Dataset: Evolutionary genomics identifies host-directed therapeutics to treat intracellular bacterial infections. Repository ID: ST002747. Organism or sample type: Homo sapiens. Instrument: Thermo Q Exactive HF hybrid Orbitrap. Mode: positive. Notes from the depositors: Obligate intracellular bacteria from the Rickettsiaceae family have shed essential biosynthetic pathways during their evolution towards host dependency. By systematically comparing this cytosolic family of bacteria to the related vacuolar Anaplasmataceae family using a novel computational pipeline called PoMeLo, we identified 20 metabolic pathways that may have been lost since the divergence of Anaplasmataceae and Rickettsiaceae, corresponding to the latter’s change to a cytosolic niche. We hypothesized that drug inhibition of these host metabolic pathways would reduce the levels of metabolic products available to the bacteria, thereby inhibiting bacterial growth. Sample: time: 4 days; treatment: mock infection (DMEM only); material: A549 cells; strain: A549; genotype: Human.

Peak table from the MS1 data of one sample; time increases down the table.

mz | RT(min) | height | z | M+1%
423.275 | 1.39 | 1.2e6 | 2 | 54
214.253 | 1.39 | 1.2e6 | - | -
357.236 | 1.39 | 1.1e6 | - | -
692.558 | 1.39 | 1.0e6 | 1 | 36
342.336 | 1.39 | 9.1e5 | - | -
370.368 | 1.39 | 8.7e5 | - | -
185.201 | 1.39 | 8.4e5 | - | -
97.514 | 1.39 | 6.3e5 | - | -
690.543 | 1.39 | 5.4e5 | - | -
86.060 | 1.39 | 5.3e5 | - | -
81.393 | 1.39 | 4.9e5 | - | -
108.081 | 1.39 | 4.9e5 | - | -
186.222 | 1.39 | 4.5e5 | - | -
72.044 | 1.39 | 4.0e5 | - | -
692.522 | 1.39 | 2.9e5 | - | -
774.598 | 1.39 | 2.8e5 | - | -
81.505 | 1.39 | 2.5e5 | - | -
74.096 | 1.39 | 2.7e6 | - | -
730.538 | 1.39 | 2.7e6 | 1 | 48
704.522 | 1.39 | 2.5e6 | 1 | 56
230.248 | 1.39 | 2.4e6 | - | -
110.522 | 1.39 | 1.9e6 | - | -
720.553 | 1.39 | 1.3e6 | 1 | 54
678.506 | 1.39 | 1.0e6 | - | -
489.314 | 1.39 | 1.0e6 | 2 | 37
174.131 | 1.39 | 9.1e5 | - | -
445.288 | 1.39 | 8.9e5 | 2 | 58
718.538 | 1.39 | 7.6e5 | 1 | 38
205.017 | 1.39 | 6.7e5 | - | -
149.079 | 1.39 | 6.7e5 | - | -
196.048 | 1.39 | 6.1e5 | - | -
467.301 | 1.39 | 6.0e5 | - | -
511.327 | 1.39 | 5.9e5 | - | -
416.228 | 1.39 | 5.8e5 | - | -
400.845 | 1.39 | 4.7e5 | - | -
832.478 | 1.39 | 4.6e5 | - | -
604.353 | 1.39 | 3.9e5 | - | -
137.998 | 1.39 | 3.5e5 | - | -
314.305 | 1.39 | 3.4e5 | - | -
110.518 | 1.39 | 3.2e5 | - | -
202.107 | 1.39 | 2.9e5 | - | -
240.180 | 1.39 | 2.7e5 | - | -
433.819 | 1.40 | 1.1e6 | - | -
107.070 | 1.40 | 5.7e5 | - | -
98.014 | 1.40 | 5.5e5 | - | -
472.275 | 1.40 | 4.0e5 | - | -
131.162 | 1.40 | 2.8e5 | - | -
464.722 | 1.40 | 2.5e5 | - | -
83.060 | 1.41 | 2.6e6 | - | -
130.086 | 1.41 | 1.6e6 | - | -
405.824 | 1.41 | 9.1e5 | - | -
174.149 | 1.41 | 5.2e5 | - | -
68.994 | 1.41 | 2.4e5 | - | -
326.920 | 1.41 | 2.6e6 | - | -
264.006 | 1.41 | 1.2e6 | - | -
138.091 | 1.41 | 1.1e6 | - | -
96.044 | 1.41 | 1.0e6 | - | -
400.342 | 1.41 | 8.5e5 | - | -
182.994 | 1.41 | 6.9e5 | - | -
206.139 | 1.41 | 5.3e5 | - | -
407.823 | 1.41 | 4.7e5 | - | -
318.792 | 1.41 | 3.3e5 | - | -
119.060 | 1.42 | 2.2e6 | - | -
123.440 | 1.42 | 1.9e6 | - | -
122.672 | 1.42 | 1.8e6 | - | -
84.081 | 1.42 | 1.2e6 | - | -
285.893 | 1.42 | 1.2e6 | - | -
164.082 | 1.42 | 9.8e5 | - | -
116.143 | 1.42 | 6.8e5 | - | -
505.749 | 1.42 | 6.5e5 | - | -
105.045 | 1.42 | 3.3e5 | - | -
77.039 | 1.42 | 3.3e5 | - | -
80.049 | 1.42 | 2.5e6 | - | -
327.918 | 1.42 | 1.6e6 | - | -
78.034 | 1.42 | 6.2e5 | - | -
303.904 | 1.42 | 5.2e5 | - | -
80.021 | 1.42 | 4.5e5 | - | -
181.993 | 1.42 | 4.3e5 | - | -
122.047 | 1.42 | 4.1e5 | - | -
215.088 | 1.42 | 3.8e5 | - | -
82.228 | 1.42 | 3.4e5 | - | -
81.017 | 1.43 | 2.1e6 | - | -
219.972 | 1.43 | 1.7e6 | - | -
359.818 | 1.43 | 1.4e6 | - | -
286.892 | 1.43 | 8.5e5 | - | -
133.097 | 1.43 | 7.7e5 | - | -
332.911 | 1.43 | 6.3e5 | - | -
141.066 | 1.43 | 4.8e5 | - | -
157.035 | 1.43 | 4.5e5 | - | -
219.174 | 1.43 | 3.7e5 | - | -
328.321 | 1.43 | 3.0e5 | - | -
224.201 | 1.43 | 2.9e5 | - | -
118.086 | 1.44 | 1.0e6 | - | -
246.863 | 1.44 | 7.8e5 | - | -
398.326 | 1.44 | 5.5e5 | - | -
182.974 | 1.44 | 5.3e5 | - | -
178.946 | 1.44 | 4.6e5 | - | -
290.269 | 1.44 | 1.1e6 | - | -
157.170 | 1.44 | 9.1e5 | - | -
389.203 | 1.44 | 8.4e5 | - | -
372.310 | 1.44 | 7.0e5 | - | -
191.154 | 1.44 | 6.1e5 | - | -
103.956 | 1.44 | 5.9e5 | - | -
114.066 | 1.44 | 5.4e5 | - | -
172.956 | 1.44 | 5.1e5 | - | -
114.128 | 1.44 | 4.5e5 | - | -
106.086 | 1.44 | 3.8e5 | - | -
201.991 | 1.44 | 3.7e5 | - | -
132.102 | 1.45 | 1.4e6 | - | -
199.188 | 1.45 | 9.4e5 | - | -
88.112 | 1.45 | 9.1e5 | - | -
370.295 | 1.45 | 5.1e5 | - | -
139.999 | 1.45 | 5.0e5 | - | -
219.097 | 1.45 | 4.8e5 | - | -
204.098 | 1.45 | 4.5e5 | - | -
228.007 | 1.45 | 2.8e5 | - | -
185.983 | 1.45 | 2.3e5 | - | -
149.023 | 1.46 | 3.8e5 | - | -
106.032 | 1.47 | 2.2e6 | - | -
274.274 | 1.47 | 1.1e6 | - | -
187.999 | 1.47 | 3.0e5 | - | -
61.040 | 1.49 | 1.8e6 | - | -
70.065 | 1.49 | 3.3e5 | - | -
198.177 | 1.49 | 3.1e5 | - | -
77.039 | 1.50 | 2.3e5 | - | -
95.086 | 1.51 | 3.0e5 | - | -
195.157 | 1.53 | 5.9e5 | - | -
73.089 | 1.53 | 5.2e5 | - | -
130.172 | 1.55 | 1.8e6 | - | -
103.131 | 1.55 | 4.3e5 | - | -
105.954 | 1.56 | 3.4e5 | - | -
72.081 | 1.57 | 7.0e5 | - | -
211.133 | 1.57 | 4.6e5 | - | -
140.962 | 1.57 | 3.9e5 | - | -
129.743 | 1.58 | 9.6e5 | - | -
104.071 | 1.58 | 4.5e5 | - | -
110.521 | 1.58 | 2.8e5 | - | -
184.990 | 1.60 | 2.7e5 | - | -
114.128 | 1.61 | 3.3e5 | - | -
149.023 | 1.61 | 4.8e5 | - | -
106.086 | 1.61 | 2.6e5 | - | -
158.154 | 1.62 | 3.7e5 | - | -
228.196 | 1.62 | 3.7e5 | - | -
333.020 | 1.63 | 5.3e5 | - | -
103.131 | 1.63 | 2.5e5 | - | -
107.070 | 1.63 | 2.3e5 | - | -
130.269 | 1.63 | 4.3e5 | - | -
565.566 | 1.63 | 2.7e5 | - | -
296.135 | 1.64 | 1.3e6 | - | -
110.521 | 1.64 | 2.4e5 | - | -
328.041 | 1.65 | 8.4e5 | - | -
198.177 | 1.65 | 4.3e5 | - | -
224.201 | 1.65 | 3.8e5 | - | -
75.055 | 1.67 | 3.5e5 | - | -
299.912 | 1.67 | 1.2e6 | - | -
180.159 | 1.67 | 2.9e5 | - | -
87.055 | 1.70 | 7.3e5 | - | -
212.149 | 1.71 | 1.5e6 | - | -
73.089 | 1.72 | 6.6e5 | - | -
514.453 | 1.72 | 5.6e5 | - | -
130.577 | 1.73 | 2.1e6 | - | -
129.743 | 1.73 | 1.9e6 | - | -
72.081 | 1.73 | 9.2e5 | - | -
89.060 | 1.73 | 3.6e5 | - | -
323.310 | 1.74 | 1.5e6 | - | -
132.159 | 1.74 | 8.4e5 | - | -
131.190 | 1.74 | 5.0e5 | - | -
139.963 | 1.74 | 4.5e5 | - | -
256.175 | 1.75 | 1.2e6 | - | -
77.039 | 1.75 | 2.9e5 | - | -
92.037 | 1.76 | 7.4e5 | - | -
145.985 | 1.76 | 8.6e5 | - | -
215.088 | 1.77 | 5.0e5 | - | -
158.949 | 1.78 | 1.0e6 | - | -
239.149 | 1.80 | 1.7e6 | - | -
133.076 | 1.80 | 1.2e6 | - | -
197.980 | 1.80 | 1.1e6 | - | -
316.903 | 1.80 | 8.3e5 | - | -
171.993 | 1.80 | 6.5e5 | - | -
639.818 | 1.80 | 3.7e5 | - | -
201.976 | 1.80 | 1.7e6 | - | -
131.168 | 1.80 | 7.1e5 | - | -
182.980 | 1.80 | 3.5e5 | - | -
200.979 | 1.82 | 5.6e5 | - | -
300.202 | 1.83 | 9.0e5 | - | -
136.043 | 1.83 | 3.3e5 | - | -
314.146 | 1.83 | 3.1e5 | - | -
120.081 | 1.84 | 8.0e5 | - | -
140.054 | 1.84 | 3.5e5 | - | -
109.022 | 1.85 | 2.7e5 | - | -
91.054 | 1.85 | 2.4e5 | - | -
130.966 | 1.85 | 6.4e5 | - | -
147.984 | 1.85 | 2.8e5 | - | -
283.175 | 1.85 | 2.5e5 | - | -
104.071 | 1.85 | 2.3e5 | - | -
122.096 | 1.86 | 1.0e6 | - | -
181.105 | 1.86 | 7.6e5 | - | -
203.971 | 1.86 | 6.4e5 | - | -
128.143 | 1.86 | 5.6e5 | - | -
195.157 | 1.86 | 4.4e5 | - | -
120.081 | 1.87 | 1.1e6 | 1 | 10
141.983 | 1.87 | 3.4e5 | - | -
198.177 | 1.87 | 3.2e5 | - | -
136.062 | 1.88 | 2.2e6 | 1 | 7
344.228 | 1.88 | 7.0e5 | - | -
74.523 | 1.88 | 5.3e5 | - | -
415.012 | 1.88 | 5.2e5 | - | -
183.194 | 1.88 | 4.6e5 | - | -
74.524 | 1.89 | 3.7e5 | - | -
198.978 | 1.90 | 5.3e5 | - | -
129.139 | 1.93 | 5.7e5 | - | -
388.254 | 1.93 | 5.4e5 | - | -
214.080 | 1.93 | 2.9e5 | - | -
233.112 | 1.93 | 2.7e5 | - | -
61.040 | 1.95 | 1.7e6 | - | -
60.045 | 1.95 | 1.7e6 | 1 | 3
130.086 | 1.95 | 3.6e5 | - | -
74.096 | 1.95 | 2.6e6 | - | -
131.162 | 1.95 | 2.1e6 | - | -
432.280 | 1.96 | 4.2e5 | 1 | 23
196.161 | 1.97 | 2.5e5 | - | -
61.040 | 1.97 | 1.6e6 | - | -
83.060 | 1.97 | 1.5e6 | - | -
250.093 | 1.98 | 1.3e6 | 1 | 11
60.045 | 1.98 | 1.2e6 | - | -
132.102 | 1.98 | 9.4e5 | - | -
151.058 | 1.98 | 2.3e5 | - | -
242.011 | 1.99 | 2.8e5 | - | -
196.180 | 2.01 | 2.9e5 | - | -
476.306 | 2.01 | 2.7e5 | - | -
150.055 | 2.02 | 2.4e6 | - | -
116.071 | 2.02 | 1.1e6 | - | -
160.097 | 2.02 | 1.0e6 | 1 | 8
184.061 | 2.02 | 2.5e5 | - | -
61.040 | 2.04 | 1.4e6 | - | -
214.101 | 2.06 | 3.2e5 | - | -
74.096 | 2.06 | 2.6e6 | - | -
116.071 | 2.06 | 1.3e6 | - | -
88.076 | 2.06 | 9.0e5 | - | -
106.086 | 2.06 | 6.8e5 | - | -
246.243 | 2.06 | 4.6e5 | - | -
95.086 | 2.06 | 2.4e5 | - | -
83.060 | 2.10 | 1.4e6 | - | -
86.060 | 2.10 | 7.6e5 | - | -
146.081 | 2.10 | 6.3e5 | - | -
74.096 | 2.15 | 2.6e6 | 1 | 6
80.049 | 2.18 | 1.4e6 | - | -
60.045 | 2.19 | 1.1e6 | 1 | 5
134.081 | 2.20 | 2.0e6 | 1 | 7
333.020 | 2.20 | 2.7e5 | - | -
61.040 | 2.21 | 1.5e6 | - | -
131.163 | 2.21 | 1.1e6 | 1 | 6
350.010 | 2.21 | 9.2e5 | 1 | 13
328.041 | 2.21 | 4.6e5 | - | -
519.103 | 2.21 | 2.4e5 | - | -
100.076 | 2.22 | 2.8e6 | - | -
80.049 | 2.24 | 1.5e6 | - | -
100.076 | 2.25 | 2.7e6 | - | -
123.055 | 2.25 | 2.7e6 | - | -
131.163 | 2.25 | 1.2e6 | - | -
316.212 | 2.25 | 5.3e5 | 1 | 24
156.065 | 2.25 | 3.5e5 | - | -
196.180 | 2.25 | 3.2e5 | - | -
108.081 | 2.25 | 2.5e5 | - | -
150.128 | 2.25 | 2.4e5 | - | -
74.096 | 2.25 | 2.6e6 | - | -
146.980 | 2.28 | 2.7e6 | - | -
355.063 | 2.28 | 4.0e5 | 1 | 26
214.080 | 2.28 | 3.0e5 | - | -
96.044 | 2.28 | 3.0e5 | - | -
128.071 | 2.29 | 3.7e5 | - | -
174.076 | 2.29 | 2.8e5 | - | -
196.179 | 2.29 | 2.4e5 | - | -
74.096 | 2.29 | 2.3e6 | - | -
61.040 | 2.29 | 1.4e6 | - | -
272.185 | 2.29 | 2.5e5 | - | -
80.049 | 2.30 | 1.5e6 | - | -
74.096 | 2.32 | 2.4e6 | - | -
216.095 | 2.32 | 2.4e5 | - | -
114.066 | 2.33 | 4.4e5 | - | -
102.055 | 2.33 | 1.6e6 | - | -
102.128 | 2.34 | 2.8e6 | - | -
110.020 | 2.34 | 1.2e6 | - | -
216.069 | 2.34 | 2.9e5 | - | -
141.959 | 2.35 | 2.5e6 | - | -
61.040 | 2.35 | 1.6e6 | - | -
60.045 | 2.35 | 1.1e6 | - | -
196.179 | 2.35 | 2.9e5 | - | -
176.065 | 2.36 | 4.8e5 | - | -
123.055 | 2.37 | 2.7e6 | - | -
61.040 | 2.37 | 1.3e6 | - | -
271.020 | 2.37 | 3.8e5 | - | -
252.109 | 2.37 | 2.7e5 | - | -
141.959 | 2.38 | 2.7e6 | - | -
83.060 | 2.38 | 1.3e6 | - | -
176.065 | 2.38 | 5.4e5 | - | -
177.073 | 2.38 | 4.3e5 | - | -
471.104 | 2.38 | 3.6e5 | - | -
259.201 | 2.38 | 2.5e5 | - | -
214.101 | 2.39 | 2.5e5 | - | -
216.095 | 2.39 | 2.3e5 | - | -
142.134 | 2.40 | 2.3e6 | - | -
83.060 | 2.40 | 1.7e6 | - | -
198.176 | 2.40 | 3.1e5 | - | -
196.159 | 2.40 | 3.0e5 | - | -
74.096 | 2.43 | 2.1e6 | - | -
196.180 | 2.44 | 2.8e5 | - | -
74.096 | 2.45 | 2.6e6 | - | -
132.102 | 2.45 | 1.1e6 | - | -
61.040 | 2.47 | 1.6e6 | - | -
214.101 | 2.47 | 3.4e5 | - | -
116.143 | 2.49 | 4.2e5 | - | -
100.076 | 2.49 | 2.7e6 | - | -
80.049 | 2.49 | 1.6e6 | - | -
144.138 | 2.49 | 1.2e6 | 1 | 11
110.020 | 2.49 | 9.3e5 | - | -
321.069 | 2.49 | 6.3e5 | - | -
192.138 | 2.49 | 3.8e5 | - | -
95.086 | 2.49 | 3.3e5 | - | -
136.112 | 2.49 | 3.1e5 | - | -
328.915 | 2.49 | 2.9e5 | - | -
97.969 | 2.50 | 5.1e5 | - | -
280.043 | 2.50 | 4.7e5 | - | -
174.185 | 2.53 | 2.7e5 | - | -
190.053 | 2.54 | 6.1e5 | - | -
74.096 | 2.55 | 2.6e6 | - | -
83.060 | 2.55 | 1.5e6 | - | -
72.044 | 2.55 | 2.8e5 | - | -
146.980 | 2.56 | 2.0e6 | - | -
86.096 | 2.56 | 9.7e5 | - | -
187.144 | 2.56 | 3.6e5 | - | -
104.053 | 2.56 | 3.3e5 | - | -
196.180 | 2.56 | 2.4e5 | - | -
147.047 | 2.57 | 8.5e5 | 1 | 8
84.081 | 2.57 | 3.1e5 | - | -
324.093 | 2.61 | 3.6e5 | - | -
102.055 | 2.62 | 2.5e6 | - | -
214.077 | 2.62 | 3.7e5 | - | -
80.050 | 2.62 | 1.2e6 | - | -
110.065 | 2.63 | 9.4e5 | - | -
160.964 | 2.64 | 3.9e5 | - | -
201.991 | 2.65 | 2.0e6 | - | -
340.075 | 2.65 | 3.6e5 | - | -
125.107 | 2.65 | 3.1e5 | - | -
86.096 | 2.66 | 1.9e6 | - | -
189.160 | 2.66 | 4.3e5 | - | -
77.039 | 2.67 | 2.3e5 | - | -
214.101 | 2.67 | 2.6e5 | - | -
80.049 | 2.69 | 1.5e6 | - | -
130.068 | 2.69 | 6.4e5 | - | -
196.179 | 2.71 | 2.8e5 | - | -
87.026 | 2.72 | 1.1e6 | 1 | 6
74.096 | 2.75 | 2.7e6 | - | -
132.066 | 2.75 | 6.7e5 | - | -
128.143 | 2.75 | 2.6e5 | - | -
114.055 | 2.77 | 6.7e5 | - | -
176.059 | 2.77 | 2.3e5 | - | -
299.048 | 2.78 | 2.5e5 | - | -
184.060 | 2.78 | 2.4e5 | - | -
176.065 | 2.78 | 8.8e5 | - | -
176.086 | 2.78 | 4.2e5 | - | -
130.069 | 2.80 | 8.7e5 | - | -
335.147 | 2.80 | 5.3e5 | - | -
60.045 | 2.81 | 1.1e6 | - | -
180.138 | 2.81 | 2.7e5 | - | -
159.047 | 2.82 | 2.8e6 | 1 | 9
87.026 | 2.82 | 1.4e6 | - | -
310.147 | 2.82 | 1.2e6 | 1 | 9
309.151 | 2.82 | 6.7e5 | - | -
336.143 | 2.82 | 6.2e5 | 1 | 14
331.063 | 2.82 | 5.8e5 | - | -
245.186 | 2.82 | 5.5e5 | - | -
414.083 | 2.83 | 8.1e5 | 1 | 25
216.095 | 2.84 | 2.4e5 | - | -
196.159 | 2.85 | 3.0e5 | - | -
214.080 | 2.85 | 3.3e5 | - | -
132.102 | 2.87 | 2.6e6 | - | -
83.060 | 2.87 | 1.4e6 | - | -
176.083 | 2.87 | 1.1e6 | - | -
177.073 | 2.87 | 8.3e5 | - | -
196.180 | 2.87 | 2.9e5 | - | -
214.100 | 2.87 | 2.7e5 | - | -
113.042 | 2.87 | 2.4e5 | - | -
176.118 | 2.88 | 3.6e5 | - | -
176.033 | 2.88 | 3.1e5 | - | -
214.101 | 2.89 | 3.0e5 | - | -
176.067 | 2.90 | 6.4e5 | - | -
60.045 | 2.91 | 1.2e6 | - | -
74.096 | 2.92 | 2.7e6 | - | -
423.106 | 2.92 | 6.5e5 | 1 | 25
110.065 | 2.94 | 1.3e6 | 1 | 9
186.100 | 2.94 | 3.8e5 | - | -
103.131 | 2.96 | 1.6e6 | 1 | 4
83.060 | 2.96 | 1.4e6 | - | -
172.115 | 2.97 | 2.3e5 | - | -
103.131 | 2.97 | 2.0e6 | - | -
112.112 | 3.00 | 2.2e6 | - | -
192.069 | 3.00 | 3.7e5 | - | -
61.040 | 3.01 | 2.1e6 | - | -
83.060 | 3.03 | 1.5e6 | - | -
